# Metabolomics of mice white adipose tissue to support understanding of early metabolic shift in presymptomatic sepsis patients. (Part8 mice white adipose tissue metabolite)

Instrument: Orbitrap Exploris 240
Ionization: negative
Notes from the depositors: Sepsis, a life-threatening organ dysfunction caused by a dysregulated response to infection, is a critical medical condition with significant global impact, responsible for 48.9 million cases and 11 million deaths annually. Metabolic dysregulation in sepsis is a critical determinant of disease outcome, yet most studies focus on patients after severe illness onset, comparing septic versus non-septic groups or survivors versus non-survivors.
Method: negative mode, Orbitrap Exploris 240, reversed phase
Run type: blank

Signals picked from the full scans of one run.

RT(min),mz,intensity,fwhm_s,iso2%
5.73,242.887,8.0e4,80,-
5.73,163.941,8.0e4,35,-
5.73,265.890,5.3e4,26,-
5.73,141.913,5.1e4,71,-
5.73,309.856,4.6e4,62,-
5.73,157.863,4.0e4,78,-
5.75,283.856,8.4e4,77,-
5.75,195.913,2.3e4,21,-
5.77,199.805,5.2e4,60,-
5.78,257.819,8.0e4,54,-
5.81,216.870,4.2e4,52,-
5.81,257.857,2.7e4,22,-
5.81,230.874,2.5e4,18,-
5.82,265.851,7.5e4,74,-
5.84,453.787,8.3e4,71,-
5.84,512.794,2.9e4,47,-
5.85,155.909,3.2e4,7,-
5.85,232.859,3.2e4,36,-
5.85,218.868,3.2e4,27,-
5.85,130.936,2.8e4,16,-
5.85,455.758,2.6e4,35,-
5.87,500.784,3.1e4,34,-
5.87,134.895,2.5e4,19,-
5.87,211.831,2.5e4,42,-
5.89,673.705,2.7e4,33,-
5.89,142.914,2.6e4,12,-
5.96,599.717,2.4e4,54,-
5.98,466.793,3.6e4,49,-
6.00,277.877,2.9e4,33,-
6.01,191.867,2.4e4,43,-
6.03,222.985,3.1e4,61,-
6.05,265.877,3.8e4,11,-
6.05,208.977,2.3e4,42,-
6.07,289.895,2.3e4,27,-
6.08,223.840,3.8e4,76,-
6.10,242.852,5.0e4,91,-
6.10,263.866,3.5e4,35,-
6.13,215.905,3.1e4,58,-
6.13,181.908,2.7e4,36,-
6.13,342.825,2.4e4,34,-
6.14,201.124,3.1e4,6,-
6.14,336.018,2.4e4,3,-
6.16,252.830,3.6e4,69,-
6.17,191.843,3.7e4,53,-
6.18,238.858,9.0e4,27,-
6.18,171.012,3.6e4,8,-
6.19,243.033,3.4e4,3,-
6.19,195.855,3.2e4,73,-
6.19,129.056,2.9e4,114,-
6.19,145.051,2.7e4,5,-
6.19,220.845,2.6e4,33,-
6.22,624.707,2.9e4,25,-
6.22,212.864,2.4e4,17,-
6.23,240.855,6.0e4,24,-
6.23,298.835,4.8e4,84,-
6.23,158.847,3.9e4,19,-
6.25,185.884,4.9e4,64,-
6.25,213.023,2.9e4,3,-
6.29,611.717,3.8e4,5,-
6.29,340.836,3.8e4,49,-
6.29,488.779,2.4e4,11,-
6.30,282.989,1.0e5,4,-
6.30,308.864,8.0e4,105,-
6.30,302.913,7.8e4,3,-
6.30,379.930,3.8e4,3,-
6.30,292.884,3.3e4,6,-
6.30,280.869,2.6e4,28,-
6.30,552.724,2.3e4,37,-
6.31,324.920,6.6e4,4,-
6.31,295.881,4.9e4,9,-
6.31,314.891,4.0e4,4,-
6.31,180.862,3.0e4,63,-
6.33,220.814,2.5e4,53,-
6.33,217.871,2.4e4,7,-
6.36,171.879,4.8e4,69,-
6.36,227.901,3.3e4,24,-
6.37,121.029,3.8e4,9,-
6.38,165.019,4.9e4,5,-
6.38,227.879,2.7e4,61,-
6.39,186.904,3.3e4,12,-
6.39,211.831,2.8e4,32,-
6.40,261.864,2.6e4,26,-
6.40,220.845,2.4e4,11,-
6.40,195.837,2.4e4,33,-
6.40,112.988,2.4e4,4,-
6.43,191.855,2.9e4,55,-
6.44,271.874,3.3e4,4,-
6.44,121.905,3.2e4,19,-
6.45,330.827,3.5e4,22,-
6.45,159.860,2.6e4,78,-
6.46,126.905,2.6e4,41,-
6.47,213.964,1.1e5,3,-
6.49,269.975,6.3e4,4,-
6.49,168.876,3.0e4,36,-
6.49,280.004,2.6e4,3,-
6.50,134.875,3.7e4,80,-
6.50,224.909,3.4e4,6,-
6.51,271.166,5.4e4,3,-
6.51,193.839,5.0e4,41,-
6.52,257.049,5.6e4,3,-
